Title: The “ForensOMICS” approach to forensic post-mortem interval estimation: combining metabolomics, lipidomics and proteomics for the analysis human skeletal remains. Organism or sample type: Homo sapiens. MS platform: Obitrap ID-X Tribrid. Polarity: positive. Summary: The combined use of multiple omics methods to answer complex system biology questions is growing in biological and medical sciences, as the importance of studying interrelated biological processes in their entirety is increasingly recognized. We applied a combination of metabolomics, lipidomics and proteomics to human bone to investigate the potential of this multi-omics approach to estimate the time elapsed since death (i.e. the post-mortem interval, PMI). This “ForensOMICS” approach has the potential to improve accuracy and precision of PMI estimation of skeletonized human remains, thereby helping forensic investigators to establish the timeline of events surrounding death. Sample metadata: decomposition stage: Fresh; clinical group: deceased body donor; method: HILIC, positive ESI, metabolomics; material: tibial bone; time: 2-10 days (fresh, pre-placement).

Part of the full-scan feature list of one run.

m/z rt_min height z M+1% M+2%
130.1586 0.36 1.3e6 - - -
130.1585 0.44 1.0e6 - - -
130.1586 0.48 1.1e6 - - -
130.1585 0.62 1.3e6 - - -
130.1585 0.76 1.3e6 - - -
130.1585 1.08 1.4e6 - - -
130.1585 1.29 1.1e6 - - -
126.0544 1.51 7.4e5 - - -
684.2008 1.62 7.3e5 1 64 44
647.4569 1.63 2.2e6 1 42 10
610.1822 1.63 1.8e6 1 58 43
680.4780 1.66 2.4e7 1 47 12
663.4517 1.66 2.3e7 1 43 10
721.5044 1.66 2.3e7 1 48 11
708.5093 1.66 2.1e7 1 47 12
536.1638 1.66 2.4e6 1 55 33
698.5755 1.66 2.0e6 1 35 -
494.4403 1.66 2.0e6 - - -
654.5495 1.66 2.0e6 1 39 8
610.5231 1.66 1.6e6 1 43 -
566.4971 1.66 1.6e6 1 31 -
750.4047 1.66 1.3e6 1 51 47
742.6018 1.66 1.2e6 1 55 11
685.4334 1.66 1.2e6 1 34 22
712.5912 1.66 1.1e6 1 48 -
756.6173 1.66 1.1e6 1 45 -
786.6279 1.66 1.0e6 1 36 -
668.5655 1.66 9.6e5 1 51 -
800.6429 1.66 9.0e5 1 51 -
624.5386 1.66 8.8e5 1 36 -
173.4598 1.66 7.4e5 - - -
792.6032 1.66 6.4e5 1 51 -
682.5442 1.66 5.9e5 1 32 -
770.5962 1.66 5.7e5 1 41 -
522.4712 1.66 5.6e5 1 33 -
586.4367 1.66 5.5e5 - - -
844.6686 1.66 5.4e5 1 50 -
736.5408 1.66 5.2e5 1 64 -
726.5701 1.66 5.1e5 1 50 -
770.6333 1.66 4.3e5 1 63 -
814.6221 1.66 4.3e5 1 49 -
726.6068 1.66 4.3e5 1 32 -
126.0545 1.67 5.5e5 - - -
450.4144 1.69 8.8e5 1 30 -
433.3878 1.69 6.9e5 1 21 -
674.4598 1.69 4.4e5 1 44 -
858.6476 1.70 4.4e5 1 43 -
538.4660 1.71 1.8e6 1 32 -
582.4921 1.71 1.7e6 1 42 7
626.5181 1.71 1.6e6 1 37 8
375.3464 1.71 1.1e6 1 22 -
714.5128 1.71 9.9e5 1 44 28
670.5443 1.71 9.1e5 1 47 -
419.3725 1.71 8.7e5 - - -
361.3304 1.71 8.0e5 1 21 -
420.4040 1.71 6.6e5 1 25 -
544.4197 1.71 5.9e5 1 39 -
714.5703 1.71 5.6e5 1 51 -
693.4524 1.71 4.9e5 1 48 -
403.3774 1.71 4.6e5 1 21 -
513.4112 1.71 4.6e5 1 31 -
495.4437 1.71 4.4e5 - - -
700.4970 1.71 4.3e5 1 47 -
338.3407 1.72 1.6e6 1 26 -
688.4968 1.72 1.4e6 1 38 -
464.4298 1.72 1.2e6 1 32 -
466.4090 1.72 7.9e5 1 26 -
557.4370 1.72 5.7e5 1 30 -
529.4057 1.72 5.4e5 1 34 -
652.4746 1.72 5.4e5 1 26 -
226.1793 1.72 5.1e5 - - -
441.3543 1.72 4.4e5 - - -
228.1950 1.72 6.1e5 1 15 -
485.2884 1.73 8.2e6 1 33 6
502.3150 1.73 7.5e6 1 33 6
543.3411 1.73 4.5e6 1 36 7
552.4817 1.73 3.2e6 1 30 4
524.4504 1.73 2.6e6 1 41 7
530.3460 1.73 2.6e6 1 36 7
480.4246 1.73 2.2e6 1 30 -
508.4556 1.73 2.1e6 1 29 6
267.1710 1.73 1.8e6 1 16 -
436.3986 1.73 1.4e6 1 27 -
510.4348 1.73 6.8e5 1 35 -
392.3730 1.73 6.7e5 1 22 -
422.3832 1.73 6.1e5 1 31 -
408.3676 1.73 5.7e5 1 27 -
554.4606 1.73 5.5e5 1 32 -
669.4817 1.73 5.4e5 1 67 -
592.4320 1.73 5.4e5 2 74 -
674.4819 1.73 5.1e5 1 47 -
570.4190 1.73 5.0e5 2 76 -
354.3358 1.73 4.8e5 1 28 -
211.1086 1.73 4.8e5 - - -
317.2078 1.73 4.7e5 - - -
337.1999 1.73 4.3e5 - - -
640.5337 1.74 5.8e6 - - -
596.5076 1.74 3.9e6 1 38 9
651.4712 1.74 1.3e6 - - -
333.2988 1.74 1.1e6 1 19 -
569.4797 1.74 1.0e6 1 29 -
350.3257 1.74 9.1e5 1 24 29
452.3936 1.74 8.9e5 1 25 -
319.2832 1.74 6.2e5 - - -
556.4035 1.74 5.4e5 - - -
548.4063 1.74 5.1e5 2 68 -
578.9184 1.74 5.0e5 - - -
526.3932 1.74 4.7e5 - - -
645.4894 1.74 4.3e5 - - -
173.4601 1.76 9.9e5 - - -
380.3365 1.77 8.5e5 1 25 -
636.4581 1.77 4.4e5 - - -
336.3098 1.77 4.2e5 - - -
728.5860 1.78 7.8e6 1 43 12
684.5597 1.78 6.6e6 1 40 9
656.5287 1.78 5.0e6 1 36 7
482.4039 1.78 3.9e6 1 29 5
612.5024 1.78 3.9e6 1 41 7
438.3779 1.78 3.4e6 1 25 -
526.4297 1.78 3.4e6 1 31 7
568.4764 1.78 3.1e6 - - -
468.3882 1.78 1.9e6 1 23 -
641.5371 1.78 1.9e6 - - -
394.3519 1.78 1.8e6 - - -
424.3625 1.78 1.7e6 1 24 -
377.3256 1.78 1.3e6 1 21 -
540.4454 1.78 7.3e5 1 23 -
614.4455 1.78 7.1e5 - - -
496.4195 1.78 7.0e5 1 28 -
363.3097 1.78 6.8e5 - - -
291.2519 1.78 5.8e5 - - -
658.4726 1.78 5.7e5 2 61 -
584.4714 1.78 5.5e5 - - -
622.4422 1.78 5.4e5 - - -
307.2468 1.78 4.5e5 - - -
151.0959 1.78 4.5e5 - - -
328.3199 1.78 4.3e5 - - -
773.6153 1.79 4.0e6 - - -
288.2159 1.79 1.2e6 1 20 -
571.4580 1.79 7.2e5 1 19 -
249.2051 1.79 5.5e5 - - -
860.6638 1.82 1.2e7 1 47 15
816.6380 1.82 1.1e7 1 48 14
772.6119 1.82 8.8e6 - - -
788.6069 1.82 6.9e6 1 45 12
744.5811 1.82 6.6e6 1 40 9
700.5547 1.82 5.4e6 1 37 9
570.4558 1.82 3.1e6 - - -
512.4141 1.82 1.7e6 1 27 -
556.4400 1.82 1.5e6 - - -
600.4664 1.82 1.3e6 1 28 -
335.2185 1.82 1.2e6 1 21 -
774.6182 1.82 1.1e6 - - -
453.4156 1.82 5.6e5 - - -
666.4684 1.82 4.5e5 - - -
628.4978 1.82 4.3e5 1 44 -
904.6900 1.83 1.1e7 1 54 16
948.7163 1.83 9.2e6 1 57 17
832.6330 1.83 6.7e6 1 48 15
876.6588 1.83 5.7e6 1 56 19
993.7459 1.83 4.8e6 1 29 -
295.2258 1.83 2.8e6 1 21 -
614.4818 1.83 2.3e6 1 35 9
395.3624 1.83 2.2e6 1 30 6
277.2153 1.83 2.0e6 1 21 -
658.5081 1.83 1.7e6 1 37 9
330.2628 1.83 1.5e6 1 25 -
702.5340 1.83 9.6e5 1 39 -
644.4926 1.83 7.1e5 - - -
309.2050 1.83 6.4e5 1 29 -
297.2414 1.83 5.4e5 1 29 -
483.3754 1.84 7.1e6 2 49 -
688.5187 1.84 5.2e5 1 34 -
474.8620 1.85 6.3e5 2 56 -
358.2403 1.85 5.9e5 1 25 26
126.0544 1.85 4.8e5 - - -
228.1950 1.86 9.8e5 - - -
275.1997 1.86 5.2e5 1 23 -
344.2248 1.87 1.2e6 - - -
469.3598 1.89 4.1e6 2 52 -
190.1253 1.89 4.6e5 - - -
527.4012 1.90 2.7e7 2 61 -
505.3885 1.90 1.7e7 2 54 -
703.5055 1.90 9.7e6 2 81 -
681.4924 1.90 9.6e6 2 71 -
725.5186 1.90 9.0e6 2 79 -
992.7422 1.90 8.3e6 - - -
920.6848 1.90 6.9e6 1 48 15
747.5318 1.90 6.8e6 2 93 -
667.4770 1.90 6.5e6 2 66 -
645.4638 1.90 6.5e6 2 67 -
964.7113 1.90 6.2e6 1 50 17
689.4899 1.90 4.8e6 2 82 -
330.2088 1.90 1.4e6 1 22 -
496.8752 1.90 8.8e5 1 28 -
690.9949 1.90 7.7e5 - - -
746.5601 1.90 6.7e5 - - -
482.8595 1.90 6.4e5 - - -
460.8470 1.90 4.5e5 2 68 -
995.7513 1.90 4.2e5 - - -
491.3729 1.91 9.9e6 2 57 -
126.0544 1.91 7.3e5 - - -
549.4143 1.92 3.4e7 2 64 -
533.7165 1.92 1.9e6 3 68 -
518.8881 1.92 6.6e5 2 55 -
540.9016 1.92 6.3e5 2 71 -
790.5863 1.92 5.9e5 - - -
562.9143 1.92 5.7e5 1 33 -
504.8732 1.92 5.2e5 - - -
571.4273 1.93 5.0e7 2 63 -
513.3857 1.93 1.7e7 2 56 -
769.5448 1.93 5.0e6 2 88 -
711.5033 1.93 3.8e6 2 79 -
733.5165 1.93 3.5e6 2 77 -
593.4405 1.94 6.1e7 2 65 -
535.3990 1.94 2.6e7 2 56 -
791.5579 1.94 4.1e6 2 68 -
755.5294 1.94 2.9e6 2 79 -
813.5711 1.94 2.6e6 2 97 -
548.3922 1.94 2.1e6 3 79 -
777.5422 1.94 1.9e6 2 78 -
836.0858 1.94 1.8e6 - - -
563.0672 1.94 1.5e6 3 95 -
836.5870 1.94 8.1e5 - - -
584.9273 1.94 9.3e5 2 46 -
557.4119 1.95 2.7e7 2 62 -
857.5972 1.95 1.1e6 2 93 -
607.0935 1.95 9.1e5 3 96 -
524.3729 1.95 4.3e5 3 139 -
615.4535 1.96 6.6e7 2 68 -
579.4249 1.96 3.5e7 2 63 -
835.5840 1.96 1.6e6 - - -
799.5554 1.96 1.4e6 2 64 -
553.7237 1.96 1.2e6 3 75 -
311.2207 1.96 1.2e6 1 30 -
577.7426 1.96 1.2e6 3 92 -
313.2365 1.96 1.1e6 1 26 -
592.4180 1.96 1.0e6 3 109 -
539.0483 1.96 9.7e5 3 62 -
621.7681 1.96 8.2e5 3 81 -
568.3986 1.96 7.9e5 - - -
821.5687 1.96 7.5e5 2 122 -
606.9413 1.96 6.3e5 - - -
843.5812 1.96 6.0e5 2 82 -
291.1946 1.96 5.9e5 1 26 -
521.3833 1.96 5.7e5 2 62 -
499.3708 1.96 4.8e5 - - -
879.6096 1.97 8.6e5 2 93 -
628.9539 1.97 6.5e5 2 82 -
126.0545 1.97 5.6e5 - - -
583.0745 1.97 4.6e5 3 95 -
659.4797 1.98 9.3e7 2 74 -
637.4666 1.98 8.6e7 2 72 -
601.4379 1.98 4.8e7 2 66 -
901.6232 1.98 7.9e5 2 113 -
865.5938 1.98 7.4e5 - - -
543.3965 1.98 7.2e5 2 52 -
923.6355 1.98 5.8e5 2 114 -
565.4092 1.98 5.8e5 - - -
695.5077 1.98 4.6e5 2 69 -
626.1344 1.98 4.6e5 - - -
673.9956 1.98 4.2e5 - - -
251.1845 2.00 6.6e5 - - -
650.9664 2.00 5.9e5 2 91 -
681.4923 2.01 7.6e7 2 74 -
623.4507 2.01 3.8e7 2 67 -
279.2310 2.01 1.4e6 - - -
587.4221 2.01 6.5e5 2 90 -
326.3772 2.01 4.8e5 - - -
739.5324 2.01 4.7e5 - - -
703.5055 2.02 5.6e7 2 81 -
645.4639 2.02 3.9e7 2 70 -
672.9801 2.02 5.9e5 2 87 -
173.4597 2.03 2.3e6 - - -
694.9916 2.03 7.8e5 - - -
126.0545 2.03 6.7e5 - - -
636.9516 2.03 4.9e5 - - -
717.0054 2.04 4.9e5 2 72 -
667.4772 2.05 4.0e7 2 73 -
609.4353 2.05 6.9e5 2 67 -
747.5318 2.06 8.1e7 2 83 -
725.5187 2.06 7.1e7 2 82 -
689.4901 2.06 5.5e7 2 75 -
711.5032 2.06 3.4e7 2 83 -
631.4484 2.06 1.5e6 2 51 -
653.4616 2.06 7.2e5 2 86 -
769.5446 2.06 4.0e7 2 83 -
256.1899 2.06 4.3e5 - - -
519.7097 2.07 7.2e5 - - -
733.5160 2.08 2.1e7 2 82 -
791.5572 2.09 2.4e7 2 91 -
533.7163 2.09 9.0e6 3 100 -
244.1899 2.09 5.3e5 - - -
757.0332 2.10 3.0e6 1 5 -
226.1794 2.10 1.7e6 1 15 -
519.0407 2.10 1.4e6 3 99 -
509.6971 2.10 1.4e6 3 85 -
697.4868 2.10 7.0e5 - - -
528.0411 2.10 6.8e5 3 71 -
542.7155 2.10 6.2e5 1 35 -
548.3915 2.11 1.6e7 3 85 -
290.1740 2.11 5.4e5 - - -
126.0544 2.12 6.3e5 - - -
518.6977 2.12 5.6e5 - - -
719.4999 2.12 5.5e5 2 98 -
835.5831 2.13 3.2e7 2 90 -
777.5413 2.13 3.0e7 2 84 -
813.5700 2.13 2.9e7 2 94 -
755.5286 2.13 2.8e7 2 74 -
577.7421 2.13 2.7e7 3 86 -
799.5548 2.13 2.6e7 2 86 -
858.0976 2.13 2.4e7 2 53 -
563.0666 2.13 2.3e7 3 101 -
539.0478 2.13 1.4e7 3 98 -
524.3725 2.13 8.0e6 3 78 -
793.5632 2.13 1.8e6 - - -
173.4618 2.13 1.5e6 - - -
757.5344 2.13 1.4e6 - - -
741.5131 2.13 1.2e6 2 74 -
823.5743 2.13 1.1e6 - - -
557.3905 2.13 1.1e6 3 80 -
543.0501 2.13 7.0e5 3 55 -
697.9886 2.13 6.7e5 - - -
572.0659 2.13 5.8e5 - - -
374.2896 2.13 5.5e5 - - -
850.0992 2.13 4.7e5 - - -
586.7424 2.15 4.5e5 - - -
857.5961 2.16 2.6e7 - - -
592.4176 2.16 2.2e7 3 98 -
879.6096 2.16 2.1e7 2 108 -
821.5678 2.16 2.0e7 2 95 -
843.5809 2.16 1.5e7 2 96 -
553.7232 2.16 1.4e7 3 107 -
901.6226 2.16 1.3e7 2 103 -
568.3986 2.16 1.3e7 3 86 -
859.1006 2.16 4.6e6 - - -
331.2468 2.16 1.6e6 - - -
859.6017 2.16 1.4e6 - - -
313.2362 2.16 1.3e6 1 21 -
377.2296 2.16 1.2e6 - - -
579.0795 2.16 1.2e6 - - -
351.2140 2.16 1.1e6 1 31 -
372.2739 2.16 1.1e6 1 31 -
293.2101 2.16 1.1e6 - - -
309.2050 2.16 1.0e6 1 15 -
319.2255 2.16 1.0e6 1 13 -
301.2151 2.16 9.6e5 - - -
335.2207 2.16 9.2e5 1 20 -
214.1430 2.16 9.1e5 - - -
572.4015 2.16 6.8e5 - - -
764.0279 2.16 6.1e5 - - -
644.4555 2.16 5.9e5 - - -
786.0413 2.16 5.8e5 2 61 -
367.2093 2.16 5.4e5 - - -
533.3728 2.16 5.3e5 - - -
337.2362 2.16 4.5e5 - - -
391.2091 2.16 4.4e5 - - -
607.0931 2.17 1.5e7 3 95 -
583.0738 2.17 5.5e6 3 103 -
865.5937 2.17 5.0e6 2 108 -
353.2292 2.17 3.8e6 1 20 -
348.2737 2.17 2.8e6 1 25 -
295.2257 2.17 1.8e6 1 19 -
277.2152 2.17 5.8e5 - - -
683.4685 2.17 5.7e5 1 31 -
195.1372 2.17 4.5e5 - - -
155.1060 2.17 4.3e5 - - -
393.2244 2.18 8.0e5 1 23 -
274.1640 2.18 4.8e5 - - -
326.3770 2.21 4.6e6 1 26 3
923.6355 2.21 4.4e6 2 105 -
209.1375 2.21 4.8e5 - - -
621.7682 2.22 6.1e6 3 94 -
597.7491 2.22 3.6e6 3 91 -
583.7426 2.22 2.6e6 - - -
887.6066 2.22 2.5e6 2 95 -
945.6485 2.22 2.1e6 2 103 -
584.0770 2.22 1.1e6 - - -
637.4463 2.22 9.8e5 - - -
332.3299 2.22 7.9e5 1 34 -
130.1584 2.22 7.3e5 - - -
298.3456 2.22 7.0e5 1 18 -
304.2987 2.23 1.7e6 1 25 -
636.4436 2.27 3.7e6 3 108 -
612.4245 2.27 3.3e6 3 90 -
909.6198 2.27 1.8e6 2 101 -
240.1586 2.27 1.5e6 1 16 -
651.1191 2.28 3.6e6 3 105 -
627.0999 2.28 2.1e6 3 93 -
967.6616 2.28 1.7e6 2 101 -
931.6328 2.30 1.1e6 2 94 -
114.0908 2.31 1.9e6 1 10 -
130.1585 2.31 5.5e5 - - -
665.7944 2.32 2.2e6 3 116 -
989.6748 2.32 1.0e6 - - -
642.1097 2.33 2.1e6 1 15 -
628.1029 2.33 8.1e5 - - -
126.0544 2.33 6.1e5 - - -
641.7753 2.36 2.0e6 1 27 -
990.1765 2.36 1.2e6 2 73 -
